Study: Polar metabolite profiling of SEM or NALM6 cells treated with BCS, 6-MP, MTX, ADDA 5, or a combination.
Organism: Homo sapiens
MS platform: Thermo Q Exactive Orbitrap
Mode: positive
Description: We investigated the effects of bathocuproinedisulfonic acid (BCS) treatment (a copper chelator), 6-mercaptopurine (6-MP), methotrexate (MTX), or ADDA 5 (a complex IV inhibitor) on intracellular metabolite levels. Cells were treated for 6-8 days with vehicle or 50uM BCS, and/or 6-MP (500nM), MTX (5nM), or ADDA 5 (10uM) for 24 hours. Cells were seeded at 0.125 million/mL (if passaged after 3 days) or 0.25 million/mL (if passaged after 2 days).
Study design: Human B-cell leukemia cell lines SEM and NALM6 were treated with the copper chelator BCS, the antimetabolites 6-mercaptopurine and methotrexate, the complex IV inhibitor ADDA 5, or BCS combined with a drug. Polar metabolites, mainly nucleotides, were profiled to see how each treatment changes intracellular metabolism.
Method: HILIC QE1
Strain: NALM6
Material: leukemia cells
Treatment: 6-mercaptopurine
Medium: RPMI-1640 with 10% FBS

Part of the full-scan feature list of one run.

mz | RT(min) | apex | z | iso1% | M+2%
124.039 | 14.80 | 6.4e4 | - | - | -
239.011 | 14.80 | 4.5e4 | - | - | -
219.174 | 14.80 | 4.3e4 | - | - | -
83.060 | 14.83 | 6.1e5 | - | - | -
176.139 | 14.83 | 2.6e5 | - | - | -
117.113 | 14.83 | 1.0e5 | - | - | -
157.170 | 14.83 | 5.4e4 | - | - | -
96.044 | 14.83 | 5.4e4 | - | - | -
145.170 | 14.83 | 4.9e4 | - | - | -
117.138 | 14.83 | 4.5e4 | - | - | -
174.997 | 14.83 | 3.8e4 | - | - | -
162.066 | 14.83 | 3.7e4 | - | - | -
205.060 | 14.83 | 3.7e4 | - | - | -
242.065 | 14.83 | 3.7e4 | - | - | -
130.097 | 14.83 | 3.6e4 | - | - | -
97.076 | 14.85 | 4.1e4 | - | - | -
100.075 | 14.85 | 3.8e4 | - | - | -
152.107 | 14.88 | 3.7e4 | - | - | -
156.076 | 14.91 | 6.5e5 | 1 | 7 | -
118.079 | 14.91 | 1.8e5 | - | - | -
327.139 | 14.91 | 1.6e5 | - | - | -
721.505 | 14.91 | 1.0e5 | - | - | -
734.981 | 14.91 | 8.7e4 | - | - | -
412.389 | 14.91 | 8.7e4 | - | - | -
229.129 | 14.91 | 5.6e4 | - | - | -
206.113 | 14.91 | 5.3e4 | - | - | -
180.109 | 14.91 | 5.2e4 | - | - | -
143.045 | 14.91 | 4.8e4 | - | - | -
118.090 | 14.91 | 4.7e4 | - | - | -
378.968 | 14.91 | 4.7e4 | - | - | -
122.060 | 14.91 | 4.5e4 | - | - | -
442.036 | 14.91 | 4.5e4 | - | - | -
172.060 | 14.91 | 3.9e4 | - | - | -
121.028 | 14.91 | 3.8e4 | - | - | -
151.021 | 14.91 | 3.8e4 | - | - | -
173.092 | 14.91 | 3.7e4 | - | - | -
178.061 | 14.91 | 3.6e4 | - | - | -
102.074 | 15.02 | 4.4e5 | - | - | -
84.044 | 15.02 | 2.1e5 | - | - | -
302.243 | 15.02 | 1.1e5 | - | - | -
286.248 | 15.02 | 1.0e5 | - | - | -
102.068 | 15.02 | 6.8e4 | - | - | -
98.096 | 15.02 | 5.4e4 | - | - | -
104.107 | 15.02 | 5.3e4 | - | - | -
88.087 | 15.02 | 4.0e4 | - | - | -
305.141 | 15.04 | 6.6e4 | - | - | -
234.917 | 15.04 | 3.5e4 | - | - | -
409.072 | 15.07 | 5.6e5 | 1 | 15 | -
414.026 | 15.07 | 1.6e5 | - | - | -
368.164 | 15.07 | 7.2e4 | - | - | -
436.009 | 15.07 | 6.4e4 | - | - | -
179.045 | 15.07 | 5.2e4 | - | - | -
118.050 | 15.07 | 4.7e4 | - | - | -
354.336 | 15.07 | 4.4e4 | - | - | -
194.044 | 15.07 | 4.3e4 | - | - | -
216.195 | 15.07 | 4.0e4 | - | - | -
225.196 | 15.07 | 3.7e4 | - | - | -
166.013 | 15.07 | 3.5e4 | - | - | -
444.379 | 15.10 | 2.5e5 | 1 | 22 | -
202.118 | 15.10 | 2.0e5 | - | - | -
343.147 | 15.10 | 6.4e4 | - | - | -
144.102 | 15.10 | 5.2e4 | - | - | -
270.242 | 15.10 | 3.8e4 | - | - | -
250.177 | 15.10 | 3.8e4 | - | - | -
121.076 | 15.10 | 3.6e4 | - | - | -
367.093 | 15.13 | 7.2e4 | - | - | -
424.965 | 15.13 | 6.7e4 | - | - | -
152.056 | 15.13 | 6.5e4 | - | - | -
548.228 | 15.15 | 5.2e4 | - | - | -
172.096 | 15.15 | 3.8e4 | - | - | -
456.231 | 15.21 | 5.8e4 | - | - | -
456.937 | 15.23 | 4.0e5 | 1 | 18 | 9
270.148 | 15.23 | 1.1e5 | - | - | -
428.384 | 15.23 | 1.1e5 | - | - | -
449.337 | 15.23 | 1.0e5 | 1 | 36 | -
868.902 | 15.23 | 5.9e4 | - | - | -
475.969 | 15.23 | 4.1e4 | - | - | -
248.123 | 15.23 | 3.8e4 | - | - | -
543.269 | 15.23 | 3.8e4 | - | - | -
109.101 | 15.23 | 3.6e4 | - | - | -
430.000 | 15.26 | 3.5e5 | 1 | 18 | -
119.085 | 15.26 | 2.4e5 | - | - | -
434.956 | 15.26 | 1.3e5 | - | - | -
450.930 | 15.26 | 9.1e4 | - | - | -
230.027 | 15.26 | 7.9e4 | - | - | -
478.919 | 15.26 | 5.7e4 | - | - | -
221.113 | 15.26 | 5.4e4 | - | - | -
374.362 | 15.26 | 5.3e4 | - | - | -
208.045 | 15.26 | 4.6e4 | - | - | -
163.079 | 15.26 | 3.9e4 | - | - | -
244.088 | 15.26 | 3.9e4 | - | - | -
472.912 | 15.29 | 6.7e4 | - | - | -
128.143 | 15.29 | 4.6e4 | - | - | -
132.065 | 15.29 | 4.5e4 | - | - | -
376.005 | 15.29 | 3.8e4 | - | - | -
143.045 | 15.29 | 3.8e4 | - | - | -
314.196 | 15.29 | 3.7e4 | - | - | -
507.259 | 15.32 | 5.3e4 | - | - | -
272.185 | 15.32 | 4.0e4 | - | - | -
204.086 | 15.32 | 4.0e4 | - | - | -
206.055 | 15.32 | 3.7e4 | - | - | -
99.079 | 15.34 | 8.3e5 | - | - | -
153.077 | 15.34 | 5.6e4 | - | - | -
125.084 | 15.37 | 2.2e5 | - | - | -
114.066 | 15.37 | 1.6e5 | - | - | -
709.789 | 15.40 | 6.1e4 | - | - | -
242.065 | 15.40 | 3.6e4 | - | - | -
709.934 | 15.42 | 5.8e4 | - | - | -
249.108 | 15.42 | 4.0e4 | - | - | -
182.009 | 15.42 | 3.6e4 | - | - | -
471.269 | 15.45 | 3.6e4 | - | - | -
160.133 | 15.45 | 3.6e4 | - | - | -
252.105 | 15.48 | 4.7e4 | - | - | -
121.076 | 15.48 | 3.7e4 | - | - | -
186.112 | 15.48 | 3.6e4 | - | - | -
355.154 | 15.51 | 6.7e4 | - | - | -
116.045 | 15.51 | 5.0e4 | - | - | -
250.177 | 15.51 | 4.9e4 | - | - | -
214.143 | 15.51 | 4.6e4 | - | - | -
750.995 | 15.51 | 4.4e4 | - | - | -
354.151 | 15.51 | 4.3e4 | - | - | -
101.074 | 15.51 | 4.0e4 | - | - | -
209.153 | 15.51 | 3.8e4 | - | - | -
102.068 | 15.51 | 3.7e4 | - | - | -
146.044 | 15.53 | 4.6e4 | - | - | -
118.090 | 15.53 | 4.2e4 | - | - | -
170.044 | 15.56 | 4.1e4 | - | - | -
208.169 | 15.62 | 3.7e4 | - | - | -
749.992 | 15.67 | 1.3e5 | - | - | -
185.184 | 15.67 | 6.2e4 | - | - | -
157.080 | 15.67 | 3.6e4 | - | - | -
403.118 | 15.70 | 4.7e4 | - | - | -
140.070 | 15.70 | 3.8e4 | - | - | -
196.169 | 15.70 | 3.6e4 | - | - | -
145.108 | 15.72 | 4.2e4 | - | - | -
118.122 | 15.72 | 4.1e4 | - | - | -
113.034 | 15.72 | 3.9e4 | - | - | -
163.079 | 15.72 | 3.7e4 | - | - | -
122.060 | 15.72 | 3.6e4 | - | - | -
165.067 | 15.75 | 5.1e4 | - | - | -
244.932 | 15.75 | 4.3e4 | - | - | -
376.005 | 15.75 | 4.2e4 | - | - | -
114.066 | 15.78 | 1.6e5 | - | - | -
189.087 | 15.78 | 1.1e5 | - | - | -
138.066 | 15.78 | 5.5e4 | - | - | -
82.014 | 15.78 | 5.1e4 | - | - | -
207.097 | 15.81 | 2.2e5 | - | - | -
118.090 | 15.81 | 4.4e4 | - | - | -
182.009 | 15.81 | 4.1e4 | - | - | -
167.106 | 15.83 | 4.5e4 | - | - | -
416.001 | 15.83 | 4.2e4 | - | - | -
186.112 | 15.83 | 3.7e4 | - | - | -
167.034 | 15.83 | 3.6e4 | - | - | -
205.060 | 15.86 | 4.3e4 | - | - | -
87.092 | 15.86 | 3.9e4 | - | - | -
123.091 | 15.89 | 5.6e4 | - | - | -
117.138 | 15.89 | 4.7e4 | - | - | -
804.956 | 15.89 | 4.1e4 | - | - | -
800.000 | 15.92 | 2.0e5 | 1 | 72 | -
364.023 | 15.92 | 4.1e4 | - | - | -
825.933 | 15.92 | 3.7e4 | - | - | -
803.953 | 15.97 | 1.3e5 | - | - | -
177.127 | 15.97 | 4.0e4 | - | - | -
378.968 | 15.97 | 3.6e4 | - | - | -
798.998 | 16.00 | 5.9e5 | - | - | -
221.113 | 16.00 | 3.6e4 | - | - | -
236.123 | 16.02 | 1.1e5 | - | - | -
204.170 | 16.02 | 5.1e4 | - | - | -
170.044 | 16.02 | 4.3e4 | - | - | -
193.133 | 16.02 | 4.2e4 | - | - | -
209.153 | 16.02 | 4.1e4 | - | - | -
166.086 | 16.02 | 3.8e4 | - | - | -
442.036 | 16.05 | 4.7e4 | - | - | -
118.050 | 16.05 | 4.4e4 | - | - | -
354.336 | 16.05 | 3.8e4 | - | - | -
135.055 | 16.05 | 3.5e4 | - | - | -
196.133 | 16.08 | 4.2e4 | - | - | -
169.085 | 16.08 | 3.9e4 | - | - | -
206.113 | 16.11 | 7.2e4 | - | - | -
154.990 | 16.11 | 6.1e4 | - | - | -
137.096 | 16.11 | 5.4e4 | - | - | -
198.017 | 16.11 | 3.9e4 | - | - | -
212.091 | 16.11 | 3.6e4 | - | - | -
174.997 | 16.11 | 3.5e4 | - | - | -
192.076 | 16.11 | 3.5e4 | - | - | -
164.143 | 16.13 | 8.0e4 | - | - | -
621.318 | 16.13 | 6.3e4 | - | - | -
396.162 | 16.13 | 5.1e4 | - | - | -
87.092 | 16.13 | 4.7e4 | - | - | -
98.096 | 16.13 | 4.5e4 | - | - | -
215.139 | 16.13 | 4.1e4 | - | - | -
213.123 | 16.13 | 3.9e4 | - | - | -
244.088 | 16.16 | 4.5e4 | - | - | -
143.045 | 16.16 | 4.2e4 | - | - | -
130.159 | 16.16 | 4.1e4 | - | - | -
118.090 | 16.16 | 3.7e4 | - | - | -
129.066 | 16.19 | 1.4e5 | - | - | -
240.142 | 16.22 | 3.7e4 | - | - | -
145.133 | 16.24 | 5.0e4 | - | - | -
118.090 | 16.24 | 4.6e4 | - | - | -
